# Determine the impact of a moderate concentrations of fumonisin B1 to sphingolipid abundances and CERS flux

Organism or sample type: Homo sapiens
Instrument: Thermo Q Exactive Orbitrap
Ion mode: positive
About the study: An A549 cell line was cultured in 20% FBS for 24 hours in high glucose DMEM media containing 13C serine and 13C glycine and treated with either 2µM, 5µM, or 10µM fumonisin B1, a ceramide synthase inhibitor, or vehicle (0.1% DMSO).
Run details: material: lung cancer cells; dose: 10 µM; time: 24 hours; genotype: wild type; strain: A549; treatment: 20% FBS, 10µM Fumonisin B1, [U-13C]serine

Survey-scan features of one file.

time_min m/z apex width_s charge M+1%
15.42 732.618 2.0e5 7 1 45
15.43 810.792 2.5e5 20 - -
15.43 1457.024 2.4e5 10 - -
15.44 1035.916 2.2e5 57 - -
15.46 1427.372 1.6e5 11 - -
15.48 874.787 6.9e5 20 - -
15.48 1428.372 1.8e5 9 1 93
15.48 537.525 1.6e5 23 - -
15.48 1426.372 1.6e5 9 - -
15.49 971.748 1.7e5 21 - -
15.50 752.728 2.5e5 35 1 62
15.51 956.776 4.0e5 25 1 38
15.51 953.831 2.3e5 17 - -
15.52 949.887 6.5e5 20 1 22
15.52 662.672 6.3e5 6 1 43
15.52 702.665 2.8e5 7 1 44
15.52 1034.912 2.7e5 60 - -
15.52 660.666 2.1e5 6 1 66
15.52 888.802 6.8e5 59 1 62
15.52 1493.943 4.2e5 12 1 85
15.52 636.666 1.7e5 7 1 52
15.53 680.683 4.4e5 6 1 47
15.53 601.520 2.9e5 12 1 43
15.53 678.676 1.8e5 6 - -
15.54 694.650 3.9e5 20 - -
15.54 1411.963 1.8e5 10 1 70
15.55 1427.998 1.7e6 10 1 85
15.55 1471.961 9.4e5 12 1 86
15.55 1407.008 3.2e5 10 1 88
15.55 1466.954 2.2e5 9 - -
15.56 1000.834 6.2e5 38 - -
15.56 1551.902 1.6e5 8 - -
15.57 955.773 5.5e5 27 - -
15.57 695.654 2.0e5 20 - -
15.57 1002.840 1.8e5 20 - -
15.58 1465.951 2.4e5 10 - -
15.58 1495.039 1.8e5 17 1 109
15.59 821.743 1.5e6 35 - -
15.59 584.562 3.6e5 7 1 41
15.59 890.809 1.8e5 40 - -
15.59 866.818 1.8e5 25 - -
15.59 699.607 1.5e5 15 - -
15.60 684.614 4.3e5 12 1 46
15.60 826.698 2.7e5 34 - -
15.60 941.805 1.9e5 8 1 67
15.60 1738.477 1.8e5 7 1 162
15.61 858.696 4.1e5 8 1 61
15.61 896.709 4.1e5 12 1 53
15.63 900.715 6.9e5 13 - -
15.63 822.746 4.8e5 34 - -
15.63 915.685 3.2e5 14 - -
15.64 549.488 4.1e5 35 - -
15.64 876.734 4.0e5 13 - -
15.64 897.765 3.9e5 13 - -
15.64 973.727 3.5e5 12 - -
15.66 664.603 4.1e5 13 1 47
15.66 974.730 2.8e5 9 1 33
15.66 669.559 2.2e5 12 - -
15.66 916.688 2.2e5 13 - -
15.67 899.711 1.0e6 15 - -
15.67 844.740 5.0e5 16 - -
15.67 825.695 4.6e5 36 - -
15.67 901.718 2.4e5 13 - -
15.67 989.700 1.5e5 14 - -
15.69 522.561 2.5e5 6 1 36
15.69 1071.585 2.1e5 5 1 46
15.72 670.635 1.7e5 8 - -
15.73 1415.997 3.1e5 12 1 84
15.73 994.331 3.0e5 6 - -
15.73 798.713 1.5e5 16 - -
15.74 1433.024 9.7e5 12 1 93
15.74 995.332 3.2e5 6 1 82
15.74 1723.468 2.8e5 25 - -
15.74 1459.962 1.7e5 12 1 94
15.74 732.768 1.5e5 8 - -
15.74 1720.468 1.5e5 21 - -
15.75 1437.979 5.7e5 11 1 79
15.78 748.791 2.8e5 6 1 46
15.78 731.765 2.5e5 8 - -
15.78 903.752 1.7e5 13 - -
15.79 1724.468 1.9e5 23 1 76
15.80 967.821 2.8e5 9 - -
15.80 1474.048 4.2e5 12 - -
15.80 1377.981 1.6e5 9 - -
15.81 1479.005 1.8e5 12 - -
15.82 922.724 5.8e5 15 1 56
15.82 1454.013 5.6e5 12 - -
15.82 968.825 1.8e5 9 1 35
15.83 1395.008 5.1e5 8 1 80
15.83 1399.964 2.4e5 9 1 97
15.84 1497.976 4.0e5 13 1 95
15.84 1722.469 2.7e5 25 - -
15.84 1519.958 1.9e5 12 1 84
15.85 1475.995 1.2e6 12 1 89
15.85 1455.016 5.2e5 12 - -
15.85 1050.850 3.1e5 20 1 82
15.86 1062.943 2.3e5 51 - -
15.86 1397.015 2.1e5 9 - -
15.87 696.650 4.7e5 13 1 55
15.87 701.606 2.9e5 12 - -
15.87 1649.449 6.3e5 19 - -
15.87 926.759 6.1e5 17 - -
15.87 1646.450 3.8e5 17 - -
15.87 1651.447 3.4e5 20 - -
15.87 552.507 2.8e5 21 - -
15.87 1456.020 2.7e5 13 - -
15.87 1721.469 2.4e5 22 - -
15.87 1684.544 1.8e5 14 1 63
15.88 577.519 1.4e6 25 - -
15.88 991.947 1.8e5 54 - -
15.88 898.770 1.6e5 25 - -
15.88 854.800 1.6e5 15 - -
15.89 880.797 1.9e5 20 - -
15.90 1648.449 7.0e5 21 - -
15.90 661.614 3.2e5 16 1 55
15.91 871.716 6.0e5 21 - -
15.91 907.843 3.0e5 39 - -
15.91 783.727 2.9e5 10 - -
15.93 1650.448 4.9e5 20 - -
15.93 1652.447 1.9e5 22 1 75
15.93 1683.540 1.7e5 11 - -
15.93 551.504 7.1e5 24 - -
15.93 1647.450 6.0e5 20 - -
15.93 578.523 5.4e5 25 - -
15.93 930.761 4.6e5 16 - -
15.93 782.724 4.3e5 13 - -
15.93 872.720 3.8e5 20 - -
15.93 927.762 3.5e5 18 - -
15.93 986.912 3.2e5 54 - -
15.93 550.492 1.6e5 32 - -
15.94 1063.947 1.9e5 47 - -
15.95 945.732 1.8e5 17 - -
15.96 579.536 2.8e5 17 1 41
15.96 905.759 2.8e5 43 - -
15.97 929.757 6.2e5 16 - -
15.97 858.753 2.0e5 26 - -
15.97 883.757 1.6e5 13 - -
15.99 1469.942 2.1e5 8 - -
16.00 1425.979 1.2e6 9 1 90
16.00 1405.000 6.3e5 9 1 49
16.00 1447.962 3.9e5 9 1 98
16.02 1460.043 6.2e5 11 1 43
16.02 1464.997 3.0e5 10 1 52
16.02 1470.947 2.2e5 8 1 53
16.03 1403.997 7.0e5 9 - -
16.05 1459.039 6.2e5 11 - -
16.05 606.554 1.7e5 37 - -
16.06 1463.994 3.2e5 10 - -
16.06 1442.012 1.6e5 10 1 89
16.07 916.834 1.8e5 24 - -
16.07 985.900 1.7e5 116 - -
16.07 987.915 2.1e5 59 - -
16.09 728.624 1.6e5 7 - -
16.13 722.666 4.8e5 10 1 59
16.13 687.629 3.0e5 9 1 39
16.13 980.859 1.8e5 21 - -
16.13 925.763 1.8e5 37 - -
16.14 875.711 3.2e5 13 1 61
16.14 1170.343 2.1e5 7 1 110
16.14 954.849 1.3e6 35 - -
16.15 727.621 2.7e5 13 - -
16.15 950.758 1.9e5 12 1 62
16.15 1015.716 1.7e5 11 1 57
16.16 996.793 8.4e5 12 1 31
16.16 938.818 5.4e5 27 - -
16.17 1213.341 1.5e5 19 - -
16.19 614.587 4.7e5 12 1 40
16.20 906.840 1.3e6 42 - -
16.20 955.853 9.0e5 40 1 34
16.20 575.504 4.4e5 19 1 40
16.20 605.551 3.6e5 39 - -
16.20 941.700 2.0e5 17 1 63
16.20 949.726 1.7e5 12 - -
16.20 1169.343 1.7e5 6 - -
16.21 944.771 1.3e6 12 1 78
16.21 909.790 8.4e5 39 1 62
16.21 925.726 6.7e5 31 1 69
16.21 1497.055 4.2e5 12 1 89
16.21 999.742 3.8e5 11 1 70
16.21 990.943 2.5e5 77 - -
16.21 1451.052 2.3e5 14 - -
16.21 959.806 1.9e5 32 - -
16.21 1468.970 2.1e5 12 - -
16.22 619.543 6.2e5 13 1 46
16.22 1020.802 1.9e5 15 - -
16.23 735.548 9.5e5 13 - -
16.23 1455.004 4.5e5 13 1 34
16.23 939.821 3.7e5 27 - -
16.23 697.592 3.3e5 12 - -
16.23 1312.177 2.3e5 7 1 43
16.24 1503.014 2.2e5 11 - -
16.24 1311.174 1.6e5 9 - -
16.25 978.844 6.9e5 31 1 54
16.25 1495.958 4.5e5 13 - -
16.25 1497.966 2.2e5 13 - -
16.25 726.619 2.1e5 10 - -
16.26 1430.013 1.6e6 13 1 96
16.26 1473.976 9.2e5 14 - -
16.26 1411.205 7.0e5 8 1 93
16.26 736.551 4.5e5 14 1 30
